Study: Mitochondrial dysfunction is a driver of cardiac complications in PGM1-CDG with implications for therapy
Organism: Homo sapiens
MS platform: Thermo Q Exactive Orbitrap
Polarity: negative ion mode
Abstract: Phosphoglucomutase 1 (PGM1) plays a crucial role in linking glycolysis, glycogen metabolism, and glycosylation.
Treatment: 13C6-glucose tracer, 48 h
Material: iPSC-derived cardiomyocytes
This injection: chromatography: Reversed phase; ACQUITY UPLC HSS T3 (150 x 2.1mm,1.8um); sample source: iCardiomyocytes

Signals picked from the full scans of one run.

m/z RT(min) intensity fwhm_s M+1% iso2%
335.367 30.81 1.6e6 17 - -
253.821 30.81 1.3e6 5 30 -
96.009 30.81 1.1e6 61 - -
337.377 30.81 1.1e6 15 - -
504.718 30.81 9.7e5 5 - -
248.333 30.81 9.6e5 12 - -
578.532 30.81 8.6e5 12 - -
290.347 30.81 7.2e5 12 - -
521.591 30.81 7.0e5 7 - -
694.694 30.81 6.4e5 7 - -
363.367 30.81 6.0e5 12 - -
250.346 30.82 8.5e6 4 - -
313.385 30.82 8.2e6 11 - -
506.731 30.82 7.6e6 9 - -
413.374 30.82 6.4e6 9 30 -
254.923 30.82 1.2e6 5 - -
576.647 30.82 9.9e5 3 - -
376.321 30.82 9.5e5 12 34 -
745.647 30.82 7.7e5 7 63 -
578.657 30.82 7.5e5 6 - -
699.724 30.82 6.8e5 8 - -
663.737 30.82 6.1e5 8 - -
312.379 30.83 1.9e6 10 - -
599.655 30.83 1.6e6 13 - -
412.490 30.83 1.6e6 11 - -
254.346 30.83 7.9e5 10 - -
254.418 30.83 7.1e5 5 - -
725.725 30.83 6.8e5 10 - -
247.326 30.83 6.3e5 4 - -
609.669 30.83 6.1e5 5 - -
349.351 30.83 4.8e5 11 - -
587.649 30.84 5.2e6 14 - -
382.295 30.84 2.2e6 13 32 -
254.327 30.84 1.3e6 3 - -
254.405 30.84 7.4e5 11 - -
612.691 30.84 6.1e5 9 - -
529.718 30.84 5.8e5 13 - -
311.373 30.84 5.3e5 4 - -
393.294 30.84 5.1e5 15 - -
130.944 30.85 1.6e7 9 - -
250.346 30.85 7.1e6 8 - -
100.934 30.85 7.0e6 3 - -
577.653 30.85 1.7e6 9 - -
254.414 30.85 1.3e6 5 - -
414.500 30.85 1.2e6 14 - -
254.336 30.85 7.8e5 9 - -
252.351 30.85 7.1e5 2 - -
468.381 30.85 7.1e5 15 - -
240.233 30.85 6.1e5 8 - -
559.423 30.85 5.3e5 9 - -
519.380 30.85 4.6e5 4 - -
299.369 30.86 1.2e6 8 - -
893.648 30.86 9.7e5 10 55 -
664.721 30.86 8.3e5 10 36 -
701.734 30.86 7.8e5 14 - -
286.238 30.86 6.4e5 9 - -
254.323 30.86 4.9e5 11 - -
408.311 30.86 4.8e5 20 - -
210.150 30.87 7.8e6 62 - -
254.329 30.87 1.4e6 11 - -
254.398 30.87 6.2e5 9 - -
254.391 30.88 8.7e5 4 - -
254.333 30.88 6.0e5 10 - -
662.705 30.88 5.8e5 12 - -
445.320 30.88 5.2e5 18 - -
227.201 30.89 6.2e6 12 16 -
588.653 30.89 1.1e6 13 - -
698.295 30.89 7.2e5 17 - -
254.380 30.90 4.3e6 11 - -
584.633 30.90 9.9e5 13 - -
572.435 30.90 5.9e5 15 - -
254.377 30.90 9.7e6 4 15 -
253.371 30.90 3.3e6 5 - -
110.976 30.90 1.7e6 65 - -
152.035 30.90 8.6e5 396 - -
509.769 30.90 6.9e5 4 - -
252.365 30.90 6.1e5 5 - -
482.580 30.90 5.6e5 7 - -
145.014 30.91 7.7e5 16 - -
318.243 30.92 1.1e7 9 23 2
100.934 30.92 5.4e6 2 - -
353.268 30.92 1.6e6 7 31 -
112.002 30.93 8.8e5 226 - -
95.025 30.94 4.6e5 5 - -
301.217 30.95 3.1e6 9 23 -
455.421 30.95 7.0e5 6 - -
650.518 30.95 5.2e5 11 - -
254.479 30.95 5.1e5 3 - -
367.284 30.96 6.9e5 11 - -
75.009 30.97 2.3e6 6 - -
117.019 30.97 9.2e5 4 - -
85.029 30.97 4.9e5 19 - -
643.675 30.98 9.1e5 6 45 -
424.273 30.98 5.5e5 10 - -
448.318 30.99 2.9e6 12 - -
388.296 30.99 2.1e6 11 26 -
455.349 31.01 6.9e5 14 - -
469.401 31.01 4.6e5 13 - -
449.321 31.02 8.1e5 11 - -
277.217 31.03 6.8e5 10 - -
